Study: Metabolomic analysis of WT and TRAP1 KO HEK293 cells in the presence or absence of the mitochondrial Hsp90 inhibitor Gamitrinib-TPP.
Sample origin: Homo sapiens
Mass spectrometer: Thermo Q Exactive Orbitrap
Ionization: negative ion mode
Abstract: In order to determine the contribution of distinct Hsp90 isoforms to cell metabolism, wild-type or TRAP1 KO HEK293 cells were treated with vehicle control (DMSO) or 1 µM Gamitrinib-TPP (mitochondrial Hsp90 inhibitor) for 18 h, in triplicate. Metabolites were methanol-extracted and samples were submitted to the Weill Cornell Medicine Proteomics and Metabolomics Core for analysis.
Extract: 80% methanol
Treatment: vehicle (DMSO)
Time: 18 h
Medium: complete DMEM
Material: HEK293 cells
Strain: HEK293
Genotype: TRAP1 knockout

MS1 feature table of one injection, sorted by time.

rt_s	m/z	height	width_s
636	364.889	1.2e5	6
636	123.998	9.8e4	8
636	245.114	8.1e4	16
637	130.889	2.9e5	13
637	132.886	1.3e5	14
637	238.984	1.0e5	20
637	164.839	7.2e4	6
637	389.889	6.4e4	5
637	128.072	6.3e4	17
637	141.014	3.0e4	11
638	346.891	1.4e5	8
638	280.120	1.1e5	5
638	484.879	1.0e5	5
638	305.064	8.1e4	12
638	198.017	8.0e4	13
639	384.077	2.6e5	12
639	236.078	2.5e5	14
639	197.973	2.5e5	14
639	326.065	2.4e5	15
639	288.067	2.3e5	13
639	199.954	2.2e5	15
639	134.943	2.1e5	11
639	439.876	1.4e5	12
639	125.946	1.3e5	12
639	379.909	1.3e5	9
639	200.951	1.2e5	21
639	277.931	1.2e5	15
639	441.872	1.1e5	9
639	330.481	1.0e5	11
639	250.976	9.5e4	5
639	108.920	8.8e4	14
639	218.067	7.4e4	6
639	255.938	7.3e4	24
639	329.482	4.1e4	12
640	356.915	2.8e5	15
640	145.075	2.8e5	15
640	236.114	2.4e5	12
640	124.013	2.3e5	14
640	315.905	2.2e5	19
640	318.077	2.2e5	14
